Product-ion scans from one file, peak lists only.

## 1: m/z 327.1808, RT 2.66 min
ProductMz  I(rel)
59.0125  1.000
102.9472  0.059
149.0959  0.073

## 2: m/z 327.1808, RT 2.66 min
ProductMz  I(rel)
59.0125  1.000
149.0962  0.073
261.1494  0.059

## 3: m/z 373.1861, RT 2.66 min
ProductMz  I(rel)
59.0125  1.000
134.0723  0.061
149.0959  0.599

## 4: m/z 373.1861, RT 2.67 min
ProductMz  I(rel)
59.0125  1.000
149.0958  0.539
167.1066  0.104
219.1381  0.218
237.1487  0.083
261.1498  0.048
279.1602  0.085

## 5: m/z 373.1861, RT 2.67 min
ProductMz  I(rel)
59.0125  1.000
149.0959  0.646
167.1066  0.062
219.1386  0.155
237.1488  0.064

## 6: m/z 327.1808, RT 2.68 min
ProductMz  I(rel)
59.0125  1.000
102.9471  0.046
146.9376  0.053
149.0958  0.091
217.0444  0.044
261.1482  0.070
279.1593  0.059

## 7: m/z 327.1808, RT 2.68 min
ProductMz  I(rel)
59.0125  1.000
102.9472  0.070
149.0956  0.062

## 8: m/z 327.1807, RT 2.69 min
ProductMz  I(rel)
59.0125  1.000
102.9474  0.074
146.9374  0.056
149.0958  0.090

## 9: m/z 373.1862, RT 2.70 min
ProductMz  I(rel)
59.0125  1.000
149.0959  0.677
167.1068  0.061
219.1382  0.144
237.1487  0.062

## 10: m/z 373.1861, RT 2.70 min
ProductMz  I(rel)
59.0125  1.000
149.0960  0.471
167.1065  0.086
219.1383  0.207
237.1490  0.101
261.1491  0.046
279.1600  0.085

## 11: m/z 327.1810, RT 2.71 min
ProductMz  I(rel)
59.0125  1.000
102.9472  0.125
146.9372  0.205
149.0960  0.061
174.9541  0.061
217.0517  0.106
219.1387  0.057
261.1490  0.065
279.1595  0.046

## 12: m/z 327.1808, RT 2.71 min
ProductMz  I(rel)
59.0125  1.000
102.9473  0.241
146.9375  0.168
146.9606  0.048
149.0971  0.047
220.7887  0.043

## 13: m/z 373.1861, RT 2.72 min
ProductMz  I(rel)
59.0125  1.000
134.0729  0.079
149.0960  0.530

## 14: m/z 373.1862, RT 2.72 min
ProductMz  I(rel)
59.0125  1.000
149.0959  0.501
167.1063  0.082
174.9542  0.046
219.1385  0.193
237.1496  0.084
261.1487  0.043
279.1600  0.077

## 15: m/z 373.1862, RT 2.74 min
ProductMz  I(rel)
59.0125  1.000
61.9869  0.044
149.0961  0.489
167.1067  0.121
174.9551  0.067
219.1381  0.179
237.1483  0.062
279.1584  0.105

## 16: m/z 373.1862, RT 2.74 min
ProductMz  I(rel)
59.0125  1.000
149.0958  0.700
167.1060  0.050
219.1383  0.125
220.7861  0.056

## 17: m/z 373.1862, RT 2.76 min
ProductMz  I(rel)
59.0125  1.000
149.0959  0.470
167.1061  0.073
174.9552  0.095
219.1380  0.224
237.1489  0.069
263.9603  0.063
277.9537  0.059
279.1610  0.084
304.2829  0.060

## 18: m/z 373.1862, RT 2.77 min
ProductMz  I(rel)
59.0126  1.000
146.9602  0.094
149.0957  0.710
219.1367  0.109
220.7768  0.088
295.7140  0.094

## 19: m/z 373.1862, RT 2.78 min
ProductMz  I(rel)
59.0126  1.000
146.9610  0.188
149.0956  0.425
220.7836  0.232
248.8551  0.193

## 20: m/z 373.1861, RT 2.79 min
ProductMz  I(rel)
59.0125  1.000
98.1241  0.100
100.9659  0.078
141.0568  0.080
149.0958  0.471
174.9549  0.344
219.1364  0.126
245.9467  0.086
292.8752  0.092

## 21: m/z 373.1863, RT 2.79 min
ProductMz  I(rel)
59.0125  1.000
146.9595  0.125
149.0959  0.616
153.0514  0.110
220.7872  0.142

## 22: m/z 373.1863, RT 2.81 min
ProductMz  I(rel)
59.0126  1.000
149.0959  0.372
174.9555  0.621
219.1393  0.188

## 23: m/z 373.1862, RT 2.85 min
ProductMz  I(rel)
51.4880  0.166
53.4223  0.160
59.0125  0.959
62.6992  0.155
82.7886  0.167
107.2730  0.178
149.0957  0.199
174.9553  0.420
216.4906  1.000

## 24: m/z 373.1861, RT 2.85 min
ProductMz  I(rel)
59.0124  0.469
74.8936  0.260
129.0918  0.339
146.9597  1.000
149.0959  0.458
180.8224  0.303
220.7859  0.458
241.2207  0.282

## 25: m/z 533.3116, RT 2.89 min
ProductMz  I(rel)
71.0488  0.196
75.0074  0.183
95.0472  0.161
345.7289  0.150
515.2989  1.000
533.3122  0.331

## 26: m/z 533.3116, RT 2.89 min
ProductMz  I(rel)
80.0021  0.521
220.7894  1.000
247.2366  0.646
265.1554  0.501
359.7243  0.567

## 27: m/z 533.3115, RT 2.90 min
ProductMz  I(rel)
215.2694  0.070
304.2813  0.103
515.3015  0.220
533.3077  1.000

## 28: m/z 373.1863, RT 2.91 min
ProductMz  I(rel)
59.0125  1.000
146.9600  0.134
149.0961  0.648
174.9548  0.316
219.1402  0.140
220.7825  0.141
345.0850  0.090

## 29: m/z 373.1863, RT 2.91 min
ProductMz  I(rel)
51.9697  0.164
59.0125  1.000
103.9762  0.161
149.0955  0.666
220.7869  0.173

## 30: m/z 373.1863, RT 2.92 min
ProductMz  I(rel)
59.0125  1.000
149.0957  0.579
167.1054  0.049
174.9550  0.129
219.1380  0.181
237.1488  0.200

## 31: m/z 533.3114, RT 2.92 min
ProductMz  I(rel)
174.2146  0.091
177.1385  0.096
220.7916  0.168
245.9628  0.098
343.1702  0.108
533.3093  1.000

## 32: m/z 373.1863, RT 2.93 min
ProductMz  I(rel)
59.0125  1.000
146.9596  0.129
149.0961  0.759
167.1069  0.062
174.9553  0.048
219.1387  0.167
237.1491  0.207

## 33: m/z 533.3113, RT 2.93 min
ProductMz  I(rel)
68.0928  0.702
69.0697  0.696
114.9615  0.700
220.7905  1.000
232.1622  0.856
515.3091  0.990

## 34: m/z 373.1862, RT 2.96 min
ProductMz  I(rel)
59.0125  1.000
149.0958  0.590
167.1070  0.109
174.9550  0.062
219.1381  0.247
237.1490  0.210

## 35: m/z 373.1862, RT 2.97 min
ProductMz  I(rel)
59.0125  1.000
149.0958  0.744
219.1389  0.151
237.1488  0.182

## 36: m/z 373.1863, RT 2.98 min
ProductMz  I(rel)
59.0125  1.000
134.0723  0.043
149.0959  0.528

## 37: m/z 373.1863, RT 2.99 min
ProductMz  I(rel)
59.0125  1.000
149.0958  0.567
167.1064  0.121
174.9553  0.068
219.1383  0.245
237.1487  0.200

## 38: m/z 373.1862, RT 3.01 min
ProductMz  I(rel)
59.0125  1.000
86.0082  0.044
146.9598  0.079
149.0960  0.576
220.7787  0.061
325.2297  0.046

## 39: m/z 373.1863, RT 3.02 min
ProductMz  I(rel)
59.0125  1.000
82.0648  0.055
133.0946  0.060
135.0975  0.056
146.9594  0.090
149.0957  0.761
167.1074  0.082
174.9556  0.080
219.1376  0.206
220.7783  0.087
237.1488  0.135
242.9260  0.060

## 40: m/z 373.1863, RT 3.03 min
ProductMz  I(rel)
59.0124  1.000
106.0314  0.119
146.9599  0.264
149.0960  0.637
333.2755  0.134
360.2094  0.120

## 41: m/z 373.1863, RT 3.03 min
ProductMz  I(rel)
59.0125  1.000
86.8788  0.077
149.0959  0.708
174.9555  0.211
219.1394  0.178
237.1496  0.114
297.3101  0.103
341.6924  0.097

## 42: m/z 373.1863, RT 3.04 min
ProductMz  I(rel)
59.0124  1.000
146.9598  0.273
149.0955  0.772
220.7736  0.188
220.7944  0.241

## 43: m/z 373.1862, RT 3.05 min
ProductMz  I(rel)
59.0126  0.885
146.9598  1.000
149.0963  0.393
220.7852  0.325
234.0244  0.213

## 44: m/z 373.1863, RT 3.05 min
ProductMz  I(rel)
59.0124  0.922
95.1195  0.171
149.0957  0.307
174.9544  1.000
213.0096  0.149
246.8396  0.141
268.8177  0.153
303.9359  0.160

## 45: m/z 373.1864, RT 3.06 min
ProductMz  I(rel)
59.0126  1.000
149.0959  0.452
174.9553  0.546
220.7896  0.325

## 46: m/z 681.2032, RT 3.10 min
ProductMz  I(rel)
93.0331  0.158
137.0230  1.000
179.0340  0.190
237.0758  0.095
239.0549  0.109

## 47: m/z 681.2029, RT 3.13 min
ProductMz  I(rel)
93.0331  0.178
137.0231  1.000
179.0338  0.171
237.0763  0.069
239.0555  0.110
281.0662  0.069

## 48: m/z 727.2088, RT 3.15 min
ProductMz  I(rel)
93.0332  0.411
136.0150  0.056
137.0231  1.000
179.0340  0.193
239.0553  0.063

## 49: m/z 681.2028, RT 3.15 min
ProductMz  I(rel)
59.0125  0.080
71.0124  0.105
85.0281  0.046
93.0331  1.000
136.0152  0.103
137.0231  0.295
179.0338  0.053

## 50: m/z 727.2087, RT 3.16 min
ProductMz  I(rel)
59.0125  0.042
71.0124  0.097
85.0280  0.043
93.0331  1.000
136.0154  0.103
137.0233  0.403

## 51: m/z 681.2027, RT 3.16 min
ProductMz  I(rel)
93.0332  0.181
137.0231  1.000
179.0339  0.159
237.0762  0.065
239.0555  0.098
281.0665  0.059

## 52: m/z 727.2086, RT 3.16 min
ProductMz  I(rel)
93.0332  0.133
137.0231  1.000
179.0334  0.151
223.0610  0.047
237.0763  0.077
239.0567  0.114
281.0663  0.086
443.1181  0.058

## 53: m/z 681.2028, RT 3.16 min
ProductMz  I(rel)
59.0125  0.043
71.0124  0.071
93.0331  0.485
101.0229  0.049
113.0229  0.041
136.0152  0.065
137.0230  1.000
179.0338  0.208
239.0555  0.051

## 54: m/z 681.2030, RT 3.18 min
ProductMz  I(rel)
93.0332  0.174
137.0231  1.000
179.0340  0.167
237.0760  0.068
239.0556  0.089
281.0663  0.067

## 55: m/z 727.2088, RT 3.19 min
ProductMz  I(rel)
93.0332  0.182
113.0231  0.042
137.0230  1.000
179.0339  0.087
239.0551  0.091
281.0663  0.083
304.2788  0.079
491.6939  0.045
608.1732  0.045

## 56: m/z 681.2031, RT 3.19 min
ProductMz  I(rel)
71.0125  0.068
93.0332  0.513
101.0229  0.047
113.0229  0.044
136.0155  0.059
137.0231  1.000
179.0340  0.198
239.0556  0.054

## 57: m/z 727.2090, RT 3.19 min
ProductMz  I(rel)
71.0126  0.052
93.0331  0.394
136.0152  0.052
137.0230  1.000
179.0341  0.181
206.2618  0.046
319.1494  0.051
391.1468  0.058

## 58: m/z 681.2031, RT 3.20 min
ProductMz  I(rel)
93.0332  0.189
137.0231  1.000
179.0340  0.147
237.0765  0.063
239.0556  0.099
281.0667  0.068

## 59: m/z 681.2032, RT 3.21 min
ProductMz  I(rel)
59.0125  0.063
71.0124  0.118
93.0332  1.000
136.0153  0.112
137.0232  0.245

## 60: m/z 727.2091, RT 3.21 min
ProductMz  I(rel)
71.9544  0.236
93.0330  1.000
122.9752  0.218
178.1714  0.215
220.7838  0.351
285.1992  0.215
494.4026  0.250

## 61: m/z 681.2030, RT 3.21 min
ProductMz  I(rel)
93.0333  0.166
137.0231  1.000
179.0339  0.147
237.0762  0.055
239.0561  0.090
281.0658  0.061

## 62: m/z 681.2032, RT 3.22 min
ProductMz  I(rel)
71.0125  0.079
93.0331  0.458
136.0149  0.076
137.0230  1.000
179.0340  0.208

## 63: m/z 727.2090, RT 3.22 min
ProductMz  I(rel)
75.9394  0.130
137.0228  1.000
148.1028  0.146
166.8313  0.151
206.7732  0.187
304.2807  0.216
534.9032  0.151

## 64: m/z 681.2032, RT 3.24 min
ProductMz  I(rel)
62.9052  0.050
71.0125  0.065
91.0981  0.050
93.0332  1.000
107.0269  0.044
136.0147  0.084
137.0231  0.338
179.0324  0.049
194.8874  0.050
304.2722  0.065
304.3051  0.059
494.7183  0.051
540.7698  0.045
673.8058  0.054

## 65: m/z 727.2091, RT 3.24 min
ProductMz  I(rel)
137.0236  0.989
237.2517  0.566
287.9203  0.645
304.2785  1.000
379.1171  0.548
443.6805  0.511
456.1966  0.678

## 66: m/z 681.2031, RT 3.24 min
ProductMz  I(rel)
59.0128  0.047
71.0122  0.065
93.0331  0.519
136.0148  0.060
137.0231  1.000
147.0645  0.047
179.0339  0.099
220.7879  0.054
239.0582  0.044
307.2385  0.046
375.7747  0.054
564.6727  0.050

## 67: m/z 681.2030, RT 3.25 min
ProductMz  I(rel)
93.0328  0.195
137.0230  1.000
143.8837  0.041
179.0339  0.188
237.0767  0.053
239.0552  0.078
281.0648  0.050
304.2730  0.043

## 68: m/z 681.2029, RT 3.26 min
ProductMz  I(rel)
63.8910  0.074
93.0331  1.000
129.0420  0.076
131.0676  0.070
137.0227  0.178
220.7767  0.134
524.8109  0.084
533.8560  0.098

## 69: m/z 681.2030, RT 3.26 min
ProductMz  I(rel)
67.9887  0.044
93.0328  0.224
106.0663  0.054
137.0231  1.000
179.0337  0.098
239.0539  0.065
304.2847  0.079

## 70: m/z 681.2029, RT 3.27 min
ProductMz  I(rel)
80.0050  0.085
93.0330  0.725
113.0233  0.094
137.0232  1.000
179.0342  0.173
220.7846  0.103
253.8130  0.092
331.6602  0.094
347.1509  0.123
408.4501  0.093
426.1361  0.099

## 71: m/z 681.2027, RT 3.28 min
ProductMz  I(rel)
50.0780  0.142
82.9443  0.184
92.0088  0.158
93.0330  1.000
94.1227  0.178
185.8001  0.198
194.8651  0.181
220.7690  0.175
336.3132  0.178

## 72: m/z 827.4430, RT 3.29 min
ProductMz  I(rel)
59.0125  0.173
71.0125  0.105
85.0280  0.053
89.0230  0.102
101.0228  0.080
131.0335  0.079
619.3844  1.000

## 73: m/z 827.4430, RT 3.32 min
ProductMz  I(rel)
619.3842  1.000

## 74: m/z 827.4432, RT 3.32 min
ProductMz  I(rel)
59.0125  0.218
71.0125  0.109
85.0280  0.054
89.0231  0.093
101.0230  0.089
131.0335  0.077
619.3845  1.000

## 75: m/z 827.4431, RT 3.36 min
ProductMz  I(rel)
619.3848  1.000

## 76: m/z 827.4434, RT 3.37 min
ProductMz  I(rel)
59.0124  0.130
71.0124  0.115
89.0231  0.068
131.0329  0.075
220.7827  0.085
235.8862  0.083
400.9901  0.068
619.3844  1.000
797.5182  0.078

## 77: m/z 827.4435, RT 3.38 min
ProductMz  I(rel)
304.2951  0.066
619.3840  1.000

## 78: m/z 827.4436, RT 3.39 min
ProductMz  I(rel)
59.0124  1.000
85.0284  0.761
220.7785  0.833
621.4424  0.890

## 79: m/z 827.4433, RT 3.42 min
ProductMz  I(rel)
89.0232  0.453
95.0763  0.520
101.0727  0.450
220.7806  0.553
526.7617  0.491
619.3792  1.000

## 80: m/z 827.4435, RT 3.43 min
ProductMz  I(rel)
75.8864  0.164
161.0356  0.168
232.8133  0.182
304.2883  0.351
345.8130  0.171
413.1789  0.177
473.0272  0.184
565.3211  0.192
619.3831  1.000

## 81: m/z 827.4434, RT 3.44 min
ProductMz  I(rel)
95.1259  0.597
99.8648  0.592
220.7699  1.000
305.0486  0.583

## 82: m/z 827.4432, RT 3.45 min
ProductMz  I(rel)
66.9345  0.168
175.1167  0.180
304.2899  0.335
520.9705  0.204
619.3820  1.000
813.6282  0.253

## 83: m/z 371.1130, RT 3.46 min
ProductMz  I(rel)
147.0440  0.369
148.0517  0.570
191.0339  0.936
192.0417  0.197
206.0574  0.344
251.0706  0.199
263.0709  0.184
267.0659  1.000
279.0659  0.513
282.0891  0.281
294.0533  0.175
295.0607  0.234
323.0555  0.499
326.0788  0.154

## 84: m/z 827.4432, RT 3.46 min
ProductMz  I(rel)
97.0212  0.493
189.2082  0.538
191.8672  0.505
208.7598  0.608
220.7735  1.000
293.1702  0.673
726.0424  0.625

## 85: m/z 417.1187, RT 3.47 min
ProductMz  I(rel)
69.0372  0.670
115.9714  0.667
124.9821  0.740
220.7829  1.000
261.8979  0.726

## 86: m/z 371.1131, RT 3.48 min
ProductMz  I(rel)
119.0488  0.590
147.0439  0.947
148.0516  0.399
161.0591  0.310
191.0338  1.000
207.0806  0.221
221.0591  0.223
223.0760  0.222
235.0755  0.237
237.0558  0.228
239.0711  0.355
251.0708  0.820
267.0658  0.473
279.0654  0.239

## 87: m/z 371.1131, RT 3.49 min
ProductMz  I(rel)
148.0518  0.376
191.0345  0.349
191.0704  0.695
206.0575  0.736
220.0367  0.357
267.0656  0.608
279.0658  0.530
282.0893  0.678
294.0522  0.431
294.0894  0.322
309.0766  0.407
323.0551  0.773
326.0793  0.518
338.0790  1.000

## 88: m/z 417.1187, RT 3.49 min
ProductMz  I(rel)
212.2435  0.474
220.7830  0.782
282.0883  0.889
309.0787  0.610
338.0798  0.771
341.1018  1.000

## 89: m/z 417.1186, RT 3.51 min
ProductMz  I(rel)
211.0757  0.129
221.0592  0.129
222.0688  0.103
223.0757  0.245
235.0768  0.098
237.0537  0.152
239.0713  0.457
249.0542  0.130
251.0714  1.000
263.0683  0.202
267.0662  0.848
279.0658  0.355
295.0602  0.250
323.0551  0.099

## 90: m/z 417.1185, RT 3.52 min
ProductMz  I(rel)
267.0664  0.201
279.0657  0.315
282.0895  0.571
294.0530  0.278
294.0900  0.396
297.1128  0.354
309.0764  0.602
310.0847  0.076
322.0840  0.367
323.0545  0.518
326.0793  0.468
338.0796  1.000
341.1025  0.757
353.1017  0.371

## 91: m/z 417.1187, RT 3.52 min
ProductMz  I(rel)
251.0718  0.098
263.0703  0.192
267.0662  1.000
279.0658  0.662
282.0905  0.552
294.0546  0.200
294.0896  0.185
295.0613  0.232
307.0625  0.188
311.0565  0.205
322.0859  0.220
323.0555  0.815
326.0796  0.375
338.0798  0.265
